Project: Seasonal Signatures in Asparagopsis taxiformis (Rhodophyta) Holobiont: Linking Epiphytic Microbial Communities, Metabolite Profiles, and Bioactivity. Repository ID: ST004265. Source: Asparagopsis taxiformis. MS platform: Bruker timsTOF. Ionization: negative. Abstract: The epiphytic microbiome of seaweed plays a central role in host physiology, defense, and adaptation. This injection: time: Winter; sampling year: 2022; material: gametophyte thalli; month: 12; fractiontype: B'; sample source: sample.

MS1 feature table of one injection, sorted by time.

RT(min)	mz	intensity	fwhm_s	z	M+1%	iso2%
0.95	148.962	1.4e3	21	-	-	-
1.23	300.791	1.3e3	19	-	-	-
1.27	262.846	1.2e3	7	-	-	-
1.33	280.906	1.3e3	17	-	-	-
1.35	252.752	1.6e3	22	-	-	-
1.35	326.726	1.5e3	12	-	-	-
1.35	158.845	1.3e3	7	-	-	-
1.39	250.754	2.0e3	15	-	-	-
1.39	156.943	2.0e3	98	-	-	-
1.39	148.946	1.6e3	6	-	-	-
1.42	206.950	1.2e3	13	-	-	-
1.47	121.029	1.2e3	9	-	-	-
1.51	255.233	1.5e3	60	-	-	-
1.56	162.912	2.0e3	38	-	-	-
1.73	322.863	1.1e3	5	-	-	-
1.80	260.882	1.2e3	7	-	-	-
1.87	246.929	1.4e3	20	-	-	-
2.07	288.888	1.4e3	37	-	-	-
2.07	306.830	1.1e3	11	-	-	-
2.12	304.832	1.4e3	24	-	-	-
2.12	234.976	1.4e3	12	-	-	-
2.45	117.929	1.4e3	10	-	-	-
2.45	306.831	1.1e3	13	-	-	-
2.52	188.906	1.3e3	4	-	-	-
2.59	294.904	1.2e3	9	-	-	-
2.62	160.922	1.4e3	11	-	-	-
2.71	246.928	1.5e3	17	-	-	-
2.72	255.233	1.5e3	119	-	-	-
2.78	188.906	1.3e3	15	-	-	-
2.88	117.929	1.5e3	8	-	-	-
2.88	288.887	1.1e3	9	-	-	-
2.91	160.922	1.3e3	7	-	-	-
3.00	234.976	1.4e3	38	-	-	-
3.00	400.868	1.3e3	10	-	-	-
3.03	188.905	1.3e3	8	-	-	-
3.05	198.840	1.2e3	9	-	-	-
3.15	100.986	1.3e3	11	-	-	-
3.20	234.976	1.1e3	9	-	-	-
3.29	117.929	1.4e3	21	-	-	-
3.29	164.899	1.3e3	16	-	-	-
3.36	100.986	1.6e3	9	-	-	-
3.39	156.943	1.6e3	83	-	-	-
3.44	188.906	1.2e3	7	-	-	-
3.55	246.927	3.5e3	36	-	-	-
3.58	140.979	1.3e3	6	-	-	-
3.63	196.873	1.9e3	31	-	-	-
3.67	192.879	3.1e3	27	-	-	-
3.67	214.835	1.4e3	9	-	-	-
3.67	116.893	1.3e3	8	-	-	-
3.68	162.901	1.2e3	13	-	-	-
3.70	194.876	3.4e3	42	-	-	-
3.72	288.888	2.1e3	82	-	-	-
3.74	204.914	1.3e3	5	-	-	-
3.77	434.844	1.3e3	26	-	-	-
3.79	140.978	1.6e3	6	-	-	-
3.79	306.898	1.4e3	13	-	-	-
3.80	394.851	2.5e3	166	-	-	-
3.84	276.819	2.9e3	27	-	-	-
3.86	162.920	1.1e3	6	-	-	-
3.87	160.922	1.2e3	8	-	-	-
3.91	264.052	2.0e3	20	-	-	-
3.92	272.823	2.1e3	27	-	-	-
3.98	100.986	1.7e3	36	-	-	-
4.06	194.906	2.5e3	168	-	-	-
4.15	328.880	3.2e3	141	-	-	-
4.16	236.828	3.0e3	23	-	-	-
4.18	240.823	3.2e3	22	-	-	-
4.20	117.929	1.5e3	35	-	-	-
4.30	420.188	3.0e3	8	-	-	-
4.32	156.943	1.4e3	21	-	-	-
4.41	100.986	1.6e3	11	-	-	-
4.41	164.899	1.5e3	54	-	-	-
4.41	500.815	1.1e3	16	-	-	-
4.49	138.875	1.4e3	14	-	-	-
4.51	288.887	1.3e3	14	-	-	-
4.54	116.893	2.9e3	19	-	-	-
4.56	162.901	1.3e3	7	-	-	-
4.70	179.035	2.0e3	9	-	-	-
4.70	224.876	1.5e3	58	-	-	-
4.71	292.847	1.3e3	6	-	-	-
4.75	140.919	2.0e3	70	-	-	-
4.79	280.828	1.6e3	6	-	-	-
4.79	201.025	1.3e3	7	-	-	-
4.83	100.986	1.8e3	25	-	-	-
4.87	253.145	2.5e3	8	-	-	-
4.87	440.861	1.3e3	13	-	-	-
4.92	114.896	2.3e3	49	-	-	-
4.94	156.943	1.4e3	17	-	-	-
4.94	255.234	1.2e3	17	-	-	-
5.00	430.829	1.7e3	8	-	-	-
5.00	516.856	1.5e3	12	-	-	-
5.02	181.160	2.7e3	8	-	-	-
5.04	332.839	1.3e3	10	-	-	-
5.07	402.834	2.0e3	5	-	-	-
5.09	226.874	1.4e3	39	-	-	-
5.13	292.846	1.4e3	39	-	-	-
5.17	120.909	2.3e3	130	-	-	-
5.17	299.045	1.8e3	26	-	-	-
5.19	221.119	3.2e3	8	-	-	-
5.19	379.041	3.2e3	8	-	-	-
5.19	412.726	2.3e3	8	-	-	-
5.19	118.912	2.2e3	173	-	-	-
5.22	414.724	2.7e3	8	-	-	-
5.22	164.899	1.4e3	18	-	-	-
5.26	142.917	1.9e3	98	-	-	-
5.30	392.682	1.5e3	28	-	-	-
5.32	230.831	3.4e3	40	-	-	-
5.32	218.832	1.8e3	75	-	-	-
5.32	144.965	1.6e3	65	-	-	-
5.34	504.577	2.3e3	6	-	-	-
5.34	502.578	2.2e3	9	-	-	-
5.34	290.848	1.6e3	38	-	-	-
5.34	301.052	1.6e3	19	-	-	-
5.34	214.835	1.5e3	48	-	-	-
5.36	261.060	3.2e3	30	-	-	-
5.36	221.067	2.9e3	25	-	-	-
5.36	458.588	2.0e3	5	-	-	-
5.36	310.757	1.8e3	32	-	-	-
5.38	287.187	2.1e3	8	-	-	-
5.38	430.696	1.7e3	31	-	-	-
5.41	416.680	2.3e3	42	-	-	-
5.41	308.759	1.8e3	33	-	-	-
5.43	432.694	2.6e3	35	-	-	-
5.43	546.113	2.6e3	8	-	-	-
5.43	333.211	2.5e3	12	-	-	-
5.43	390.684	1.9e3	35	-	-	-
5.43	182.989	1.3e3	24	-	-	-
5.45	388.686	1.6e3	27	-	-	-
5.48	220.147	2.9e3	7	-	-	-
5.48	434.692	1.8e3	33	-	-	-
5.56	380.715	1.4e3	93	-	-	-
5.56	290.848	1.3e3	10	-	-	-
5.58	376.709	2.6e3	70	-	-	-
5.58	299.163	2.2e3	5	-	-	-
5.58	284.742	2.1e3	122	-	-	-
5.60	420.676	2.3e3	35	-	-	-
5.64	372.713	1.7e3	63	-	-	-
5.64	138.875	1.5e3	24	-	-	-
5.67	328.880	1.7e3	59	-	-	-
5.67	794.922	1.3e3	10	-	-	-
5.70	540.679	3.4e3	6	-	-	-
5.70	538.681	2.8e3	5	-	-	-
5.72	239.129	3.0e3	6	-	-	-
5.72	195.139	3.0e3	7	-	-	-
5.72	542.678	2.1e3	5	-	-	-
5.74	532.572	2.7e3	4	-	-	-
5.74	530.573	2.4e3	4	-	-	-
5.76	538.583	2.6e3	8	-	-	-
5.77	542.579	2.8e3	6	-	-	-
5.77	472.866	2.6e3	8	-	-	-
5.77	748.934	1.7e3	16	-	-	-
5.81	170.945	2.8e3	6	-	-	-
5.81	219.139	2.7e3	5	-	-	-
5.81	172.943	2.4e3	5	-	-	-
5.81	406.808	1.7e3	19	-	-	-
5.82	431.048	3.4e3	7	-	-	-
5.82	622.650	3.0e3	17	-	-	-
5.84	161.100	1.8e3	18	-	-	-
5.86	578.680	2.5e3	5	-	-	-
5.86	574.684	2.5e3	5	-	-	-
5.86	623.653	2.5e3	17	-	-	-
5.86	459.068	1.9e3	4	-	-	-
5.86	408.806	1.7e3	16	-	-	-
5.88	576.681	3.3e3	6	-	-	-
5.88	628.645	2.9e3	20	-	-	-
5.88	102.056	2.7e3	7	-	-	-
5.89	253.156	2.0e3	5	-	-	-
5.93	244.906	1.5e3	96	-	-	-
5.96	303.844	1.5e3	6	-	-	-
5.98	140.978	2.9e3	153	-	-	-
5.98	440.861	2.1e3	67	-	-	-
5.98	166.958	1.5e3	9	-	-	-
5.98	312.823	1.3e3	16	-	-	-
6.00	140.938	2.3e3	16	-	-	-
6.01	239.129	3.3e3	7	-	-	-
6.01	684.953	2.9e3	11	-	-	-
6.01	686.952	2.4e3	14	-	-	-
6.01	350.871	1.4e3	30	-	-	-
6.01	208.830	1.2e3	11	-	-	-
6.03	255.160	3.4e3	13	-	-	-
6.03	364.750	3.0e3	8	-	-	-
6.03	124.924	2.8e3	8	-	-	-
6.03	126.922	2.0e3	10	-	-	-
6.05	125.025	2.5e3	5	-	-	-
6.07	653.031	1.8e3	8	-	-	-
6.09	876.847	3.2e3	20	-	-	-
6.09	183.139	2.5e3	5	-	-	-
6.09	250.754	1.1e3	12	-	-	-
6.11	209.155	1.7e3	7	-	-	-
6.15	299.164	3.4e3	6	-	-	-
6.15	288.738	1.9e3	103	-	-	-
6.17	860.852	3.3e3	9	-	-	-
6.17	323.187	1.8e3	6	-	-	-
6.17	236.106	1.7e3	20	-	-	-
6.19	255.233	1.2e3	19	-	-	-
6.21	464.667	2.3e3	4	-	-	-
6.21	456.675	1.8e3	4	-	-	-
6.23	290.767	3.2e3	47	-	-	-
6.23	552.774	1.7e3	6	-	-	-
6.26	312.915	3.3e3	132	-	-	-
